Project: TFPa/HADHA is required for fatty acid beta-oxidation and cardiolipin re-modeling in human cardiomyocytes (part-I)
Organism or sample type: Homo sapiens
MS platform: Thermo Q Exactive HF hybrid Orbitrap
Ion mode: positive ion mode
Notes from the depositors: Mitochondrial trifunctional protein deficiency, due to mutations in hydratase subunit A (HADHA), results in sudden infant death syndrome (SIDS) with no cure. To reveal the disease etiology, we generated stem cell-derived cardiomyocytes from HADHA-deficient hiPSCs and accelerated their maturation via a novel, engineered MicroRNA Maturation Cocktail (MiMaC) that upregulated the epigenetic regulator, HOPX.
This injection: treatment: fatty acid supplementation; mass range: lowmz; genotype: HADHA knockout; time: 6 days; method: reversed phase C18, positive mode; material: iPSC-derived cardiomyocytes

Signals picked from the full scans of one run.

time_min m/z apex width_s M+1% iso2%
0.09 198.1765 1.9e5 7 - -
0.19 163.1327 2.3e6 2 - -
0.19 214.1009 4.6e5 4 - -
0.23 198.1766 2.2e5 25 - -
0.26 163.1327 2.5e6 3 - -
0.26 214.1013 4.7e5 3 - -
0.30 156.1131 7.4e5 11 - -
0.30 163.1327 2.4e6 9 - -
0.33 214.1052 2.6e5 20 - -
0.38 159.0273 7.9e5 3 - -
0.38 258.1099 7.8e5 2 - -
0.38 216.9225 3.8e5 2 - -
0.38 280.0918 3.3e5 2 - -
0.38 296.0658 2.8e5 2 - -
0.39 226.9513 9.9e5 2 - -
0.39 252.0454 6.2e5 3 7 -
0.39 185.1147 6.0e5 2 - -
0.39 184.0943 3.7e5 2 - -
0.39 140.0681 3.4e5 3 - -
0.39 218.1512 3.0e5 3 - -
0.39 182.0812 3.0e5 3 - -
0.39 430.9136 3.0e5 2 - -
0.39 362.9262 2.5e5 2 - -
0.39 232.8963 2.1e5 3 - -
0.39 146.0923 1.9e5 2 - -
0.39 158.9640 1.9e5 2 - -
0.40 218.1385 2.2e6 2 10 -
0.40 265.1116 9.8e5 2 13 -
0.40 229.1546 9.1e5 2 - -
0.40 157.1698 7.3e5 2 - -
0.40 242.9254 5.5e5 2 - -
0.40 200.0682 4.9e5 2 - -
0.40 147.0764 4.9e5 3 - -
0.40 130.0498 3.7e5 4 - -
0.40 232.1541 3.1e5 2 - -
0.40 446.8874 3.0e5 2 - -
0.40 262.1648 2.9e5 2 - -
0.40 378.8999 2.8e5 2 - -
0.40 185.1647 2.5e5 2 - -
0.40 498.9008 2.2e5 2 - -
0.40 201.0887 2.2e5 2 - -
0.40 453.1668 1.9e5 2 - -
0.40 241.1544 1.8e5 2 - -
0.41 137.0458 2.6e6 3 6 12
0.41 166.0862 1.6e6 2 7 -
0.41 239.1752 1.6e6 2 17 -
0.41 175.0016 1.5e6 2 5 8
0.41 239.1156 1.2e6 2 13 9
0.41 167.0927 1.2e6 2 - -
0.41 156.0420 1.1e6 2 - -
0.41 244.1542 9.3e5 2 13 -
0.41 173.0784 9.0e5 2 - -
0.41 189.0523 8.9e5 2 - -
0.41 275.1421 7.5e5 3 16 -
0.41 175.1189 7.4e5 3 - -
0.41 148.1139 5.9e5 2 - -
0.41 267.1450 4.6e5 2 - -
0.41 150.0583 4.2e5 2 - -
0.41 223.1415 3.7e5 4 - -
0.41 205.0970 3.2e5 3 - -
0.41 176.0658 3.0e5 2 - -
0.41 214.1402 2.7e5 1 - -
0.41 233.0785 2.5e5 2 - -
0.41 188.0706 2.4e5 2 - -
0.41 208.1542 2.4e5 2 - -
0.41 217.1045 2.4e5 2 - -
0.41 121.0396 2.0e5 2 - -
0.41 152.0705 2.1e6 2 9 -
0.41 195.1227 9.6e5 2 8 -
0.41 151.0964 7.5e5 2 - -
0.41 200.1452 4.4e5 3 - -
0.41 253.1908 4.0e5 3 11 -
0.41 134.0599 3.9e5 2 - -
0.41 151.0352 3.0e5 4 - -
0.41 240.0997 2.5e5 3 - -
0.41 168.1230 2.2e5 2 - -
0.43 200.0737 6.4e5 2 - -
0.43 242.1146 1.9e5 2 - -
0.43 284.1258 1.8e5 3 - -
0.44 210.0891 8.5e5 2 - -
0.44 201.1596 7.6e5 3 13 -
0.44 170.1174 6.0e5 2 - -
0.44 157.0834 4.5e5 2 - -
0.44 144.1746 4.3e5 2 - -
0.44 202.1436 4.2e5 3 - -
0.44 158.1174 4.0e5 2 - -
0.44 184.1331 4.0e5 2 - -
0.44 188.1279 3.7e5 2 - -
0.44 281.2223 3.2e5 2 - -
0.44 200.1281 3.0e5 2 - -
0.44 142.1226 2.9e5 2 - -
0.44 180.1022 2.8e5 2 - -
0.44 279.2065 2.7e5 2 - -
0.44 160.1330 2.5e5 2 - -
0.44 226.1426 2.4e5 2 - -
0.44 252.0994 2.2e5 2 - -
0.44 214.1427 2.2e5 3 - -
0.44 219.1125 2.1e5 2 - -
0.44 233.1859 2.1e5 2 - -
0.44 224.1254 2.0e5 2 - -
0.44 183.1015 1.9e5 3 - -
0.45 217.1908 1.9e6 2 12 -
0.45 194.1151 1.5e6 2 - -
0.45 203.1390 1.4e6 3 8 -
0.45 155.1065 9.7e5 2 7 -
0.45 335.1058 7.7e5 2 16 -
0.45 217.1544 7.5e5 2 - -
0.45 160.0426 3.6e5 2 - -
0.45 216.1593 3.2e5 2 - -
0.45 241.1909 2.6e5 1 - -
0.45 293.2222 2.4e5 2 - -
0.45 133.0759 2.3e5 2 - -
0.45 193.1436 2.3e5 2 - -
0.45 189.1233 2.2e5 2 - -
0.45 221.2014 2.1e5 2 - -
0.45 137.0961 2.0e5 2 - -
0.45 261.2171 1.9e5 2 - -
0.45 236.1256 1.9e5 2 - -
0.45 173.1172 1.8e5 2 - -
0.45 198.1488 1.2e6 2 9 -
0.45 160.0756 1.1e6 2 - -
0.45 186.1487 8.5e5 2 - -
0.45 183.1492 5.3e5 2 - -
0.45 295.2379 3.6e5 2 - -
0.45 291.1014 3.2e5 2 - -
0.45 231.2066 2.3e5 2 - -
0.45 243.2066 2.2e5 2 - -
0.45 182.1540 2.0e5 2 - -
0.45 210.1489 2.0e5 3 - -
0.46 225.1210 2.8e5 2 - -
0.46 165.0480 2.7e5 2 - -
0.46 214.0739 2.7e5 12 - -
0.46 235.2169 2.5e5 2 - -
0.46 252.1568 2.2e5 2 - -
0.46 231.1702 2.2e5 2 - -
0.46 346.2586 2.0e5 4 - -
0.46 332.2428 1.9e5 2 - -
0.46 200.0703 1.9e5 2 - -
0.46 367.1319 1.8e5 2 - -
0.47 212.1647 1.4e6 2 13 -
0.47 230.1750 8.4e5 2 16 -
0.47 200.1644 4.6e5 2 14 -
0.47 386.1895 4.6e5 2 23 -
0.47 275.2328 3.8e5 2 - -
0.47 217.1068 3.3e5 2 - -
0.47 251.1853 2.6e5 2 - -
0.48 309.2534 6.4e5 2 23 -
0.48 216.1954 3.5e5 1 - -
0.48 209.2011 2.7e5 2 - -
0.48 149.0597 2.0e5 2 - -
0.49 311.1463 4.1e5 2 - -
0.49 306.1909 4.0e5 2 - -
0.49 125.9862 2.8e5 12 - -
0.49 334.2223 2.8e5 2 - -
0.49 344.2429 2.1e5 3 - -
0.49 289.2484 2.4e6 2 15 -
0.49 224.1855 2.1e6 2 - -
0.49 252.2168 1.6e6 2 12 -
0.49 266.1725 1.3e6 2 - -
0.49 131.1066 4.4e5 2 - -
0.49 229.1408 3.7e5 2 - -
0.49 307.2378 3.1e5 2 - -
0.50 389.3006 3.2e5 6 24 -
0.50 366.2250 2.6e5 5 23 -
0.50 384.2743 1.9e5 4 17 -
0.51 404.2065 1.8e6 2 20 -
0.51 376.1752 1.3e6 2 22 -
0.51 359.1487 5.3e5 2 - -
0.51 214.1795 5.0e5 2 15 -
0.51 323.2692 2.7e5 2 - -
0.51 381.1306 2.0e5 2 - -
0.52 224.1280 2.0e5 2 - -
0.53 292.2270 5.8e5 5 18 -
0.53 316.2480 4.3e5 2 - -
0.53 326.2324 2.5e5 4 23 -
0.53 360.2742 1.2e6 2 20 -
0.53 355.2953 2.8e5 6 - -
0.53 354.2618 2.4e5 4 - -
0.54 259.1472 2.9e5 13 - -
0.54 321.2534 1.9e5 5 - -
0.55 228.1958 9.6e5 3 13 -
0.55 257.1681 5.1e5 2 - -
0.55 290.0745 4.0e5 2 - -
0.55 273.2536 3.1e5 3 - -
0.55 250.1775 3.1e5 3 - -
0.56 332.2794 4.9e5 4 19 -
0.56 131.1623 4.4e5 6 - -
0.56 377.3374 2.9e5 3 22 -
0.56 283.1804 2.7e5 5 - -
0.56 346.1977 2.7e5 2 - -
0.56 261.1096 1.8e5 2 - -
0.57 359.3267 1.3e6 3 22 -
0.57 375.3215 1.3e6 4 17 -
0.57 352.2458 7.5e5 10 19 -
0.57 340.2481 6.6e5 3 19 -
0.57 330.2637 6.0e5 4 24 -
0.57 368.2794 5.9e5 2 14 -
0.57 366.2636 2.6e5 11 - -
0.57 167.0126 2.3e5 11 - -
0.57 292.1753 2.1e5 2 - -
0.57 278.2477 1.4e6 3 20 -
0.57 345.2035 3.8e5 3 - -
0.57 305.2109 3.1e5 2 25 -
0.57 224.1644 3.0e5 3 - -
0.58 276.2320 5.2e5 3 22 -
0.58 308.2218 3.5e5 4 24 -
0.58 342.2634 2.8e5 4 19 -
0.58 272.2219 2.5e5 2 - -
0.58 432.2375 1.8e5 3 - -
0.59 334.2349 2.4e6 4 21 -
0.59 357.3109 2.2e6 4 - -
0.59 301.1408 1.9e6 31 15 -
0.59 236.1675 3.0e5 11 - -
0.59 356.2899 2.7e5 4 9 -
0.59 399.3579 2.5e5 3 13 -
0.59 351.3005 2.2e5 2 - -
0.59 277.2161 1.9e5 3 - -
0.60 314.2687 7.5e5 3 22 -
0.60 368.2406 2.0e5 3 - -
0.61 336.2506 1.4e6 13 18 -
0.61 386.2897 1.2e6 3 - -
0.61 350.2299 7.6e5 4 - -
0.61 391.3163 4.3e5 3 19 -
0.61 210.1487 4.2e5 2 - -
0.61 220.9343 2.3e5 10 - -
0.61 373.3058 1.5e6 3 27 -
0.61 310.2373 9.5e5 8 - -
0.61 328.2478 7.0e5 4 - -
0.61 332.2192 4.5e5 3 - -
0.63 796.5683 2.4e6 2 41 -
0.63 773.4928 2.3e6 2 - -
0.63 436.3162 2.1e6 2 - -
0.63 361.2351 2.1e6 2 - -
0.63 420.2960 1.3e6 2 - -
0.63 435.3313 8.3e5 3 - -
0.63 462.3433 8.1e5 2 - -
0.63 505.4095 7.7e5 3 - -
0.63 444.2951 4.7e5 3 - -
0.63 304.2103 4.0e5 3 - -
0.63 225.1959 1.4e6 2 - -
0.65 368.2791 2.4e6 2 - -
0.65 412.3056 2.0e6 2 - -
0.67 415.2114 3.8e5 1 - -
0.67 432.2377 3.6e5 1 - -
0.67 220.9343 2.6e5 19 - -
0.68 292.2269 1.1e6 2 19 -
0.68 355.2953 6.1e5 3 - -
0.68 460.2690 4.9e5 2 - -
0.68 332.2194 4.3e5 3 - -
0.69 407.3014 1.6e6 2 - -
0.69 390.2748 3.8e5 1 - -
0.69 198.1766 2.2e5 19 - -
0.69 386.2898 5.6e5 2 30 -
0.69 299.2773 3.6e5 5 - -
0.69 270.1057 2.0e5 2 - -
0.70 428.3843 2.2e6 1 22 -
0.70 363.2616 1.2e6 1 19 -
0.70 442.4000 6.5e5 1 - -
0.70 253.0824 3.1e5 2 - -
0.71 339.2277 4.3e5 3 17 -
0.71 384.2854 3.1e5 3 - -
0.71 216.1955 2.7e5 1 - -
0.71 288.9217 1.9e5 18 - -
0.72 214.2521 2.7e5 2 - -
0.73 298.2739 1.7e6 5 - -
0.73 377.3371 7.2e5 3 21 -
0.73 339.2700 4.8e5 3 - -
0.73 388.3170 3.6e5 2 - -
0.73 354.2614 3.3e5 2 - -
0.73 343.2590 2.4e5 2 - -
0.73 359.3266 2.2e6 3 18 -
0.73 241.1731 1.1e6 2 - -
0.73 288.2894 7.1e5 4 18 -
0.73 375.3215 6.6e5 4 - -
0.73 254.2477 6.5e5 3 - -
0.73 332.2793 6.4e5 2 19 -
0.73 227.2004 4.1e5 2 - -
0.73 272.2581 3.1e5 3 - -
0.73 230.2476 3.0e5 1 - -
0.73 317.3160 2.9e5 2 - -
0.73 337.2540 2.3e5 7 - -
0.73 213.1850 2.0e5 3 - -
0.73 391.3162 2.0e5 1 - -
0.74 409.2807 2.5e6 2 - -
0.74 314.2687 2.4e6 3 17 -
0.74 396.3107 2.1e6 2 - -
0.74 292.2268 1.6e6 2 23 -
0.74 412.3056 1.5e6 2 - -
0.74 373.3056 1.5e6 2 19 -
0.74 280.2633 1.4e6 2 - -
0.74 334.2350 1.3e6 2 23 -
0.74 261.2212 1.1e6 2 - -
0.74 350.2298 9.6e5 2 - -
0.74 339.3004 8.9e5 2 - -
0.74 464.3370 8.7e5 1 33 -
0.74 276.2321 6.9e5 2 - -
0.74 343.3320 6.7e5 1 - -
0.74 270.2426 6.7e5 2 - -
0.74 340.2950 6.6e5 2 - -
0.74 383.3629 5.7e5 2 - -
0.74 385.3423 5.2e5 1 - -
0.74 420.3101 4.6e5 1 - -
0.74 320.2558 4.4e5 1 - -
0.74 212.1647 3.6e5 2 - -
0.74 436.3041 3.3e5 1 - -
0.74 352.2459 3.1e5 5 - -
0.74 297.2615 3.1e5 6 - -
0.74 323.3055 2.2e5 3 - -
0.74 305.2588 2.2e5 2 - -
0.74 334.2146 2.1e5 1 - -
0.75 479.3590 1.6e6 2 - -
0.75 437.3117 7.3e5 2 - -
0.75 493.3748 6.1e5 2 - -
0.75 350.2541 3.1e5 12 - -
0.75 277.2161 1.9e5 2 - -
0.75 144.9821 4.1e5 46 - -
0.78 259.1473 4.0e5 18 15 -
0.78 214.1052 2.6e5 10 - -
0.79 214.1017 6.1e5 9 - -
0.79 302.1442 3.0e5 19 - -
0.80 331.2167 4.9e5 5 32 -
0.80 493.3745 2.9e5 2 29 -
0.80 278.8932 2.3e5 17 - -
0.81 258.0975 1.8e5 20 - -
0.82 412.3055 4.4e5 4 24 -
0.82 261.2211 2.3e5 5 15 -
0.83 386.3013 2.2e5 6 33 -
0.84 357.3110 1.4e6 5 21 -
0.84 334.2350 6.5e5 6 25 -
0.84 341.2434 3.2e5 5 23 -
0.84 233.1118 3.1e5 14 - -
0.84 385.3423 3.1e5 4 23 -
0.84 312.2530 2.7e5 5 28 -
0.84 276.2321 2.0e5 6 17 -
0.87 125.9862 2.5e5 19 - -
0.87 462.3192 2.4e5 4 16 -
0.87 146.0634 2.1e5 27 - -
0.87 277.2162 1.9e5 6 - -
0.88 214.0739 2.4e5 26 - -
0.90 438.3212 2.3e6 4 30 -
0.90 342.3108 1.1e6 10 - -
0.90 316.2254 7.0e5 7 - -
0.90 464.3371 2.3e5 8 - -
0.91 294.2426 2.5e6 9 22 -
0.91 339.3005 1.1e6 5 21 -
0.91 214.0800 7.6e5 6 - -
0.91 214.1015 5.4e5 6 - -
0.91 357.3221 2.2e5 9 - -
0.91 428.3367 2.0e5 4 - -
0.92 420.3104 4.8e5 7 - -
0.92 381.3472 2.1e5 5 - -
0.93 304.2997 1.7e6 3 25 -
0.93 214.1012 4.5e5 2 - -
0.95 308.2558 2.4e6 3 19 -
0.95 220.1306 1.5e6 3 15 -
0.95 556.2821 7.3e5 3 37 -
0.95 511.2241 6.0e5 3 31 -
0.95 446.3264 5.0e5 6 41 -
0.95 490.3520 4.7e5 3 26 -
0.95 344.2582 3.5e5 3 36 -
0.95 533.2062 3.5e5 3 47 -
0.95 270.2425 1.8e5 2 - -
0.95 214.1004 4.5e5 6 - -
0.95 228.1958 4.5e5 5 18 -
0.96 298.2739 8.9e5 5 - -
0.96 169.1222 3.0e5 4 - -
0.96 297.2894 2.4e5 4 - -
0.96 356.3155 2.0e5 4 - -
0.96 581.5244 1.9e5 2 - -
0.96 599.5353 1.8e5 2 - -
0.97 263.2368 2.2e6 4 19 -
0.97 399.3942 6.6e5 4 24 -
0.97 245.2262 5.3e5 4 11 -
0.97 583.5404 4.9e5 3 31 -
0.97 617.5223 4.2e5 3 - -
0.97 294.2063 3.6e5 2 - -
0.97 336.2299 3.2e5 4 - -
0.97 371.3628 3.8e5 4 - -
0.97 200.2007 3.2e5 2 - -
0.97 615.5058 2.6e5 3 - -
0.97 633.5168 2.5e5 3 - -
0.97 352.2246 2.3e5 5 - -
0.98 385.3787 1.4e6 4 22 -
0.98 438.3190 1.3e6 3 - -
0.98 358.3060 6.4e5 8 - -
0.98 496.2773 2.0e5 4 - -
0.99 401.3733 7.1e5 7 29 -
0.99 278.2477 5.1e5 8 15 -
0.99 224.2007 2.6e5 13 - -
0.99 412.3214 2.5e5 2 - -
1.00 424.3324 3.1e5 4 - -
1.00 415.3893 2.6e5 6 - -
1.00 172.1331 1.6e6 5 13 -
1.00 422.3734 1.0e6 3 24 -
1.00 158.1175 8.2e5 5 8 -
1.00 152.0472 3.8e5 26 - -
1.00 155.1065 2.2e5 4 - -
1.00 214.1797 2.1e5 4 - -
1.00 195.1226 2.1e5 7 - -
1.02 214.0799 5.7e5 6 - -
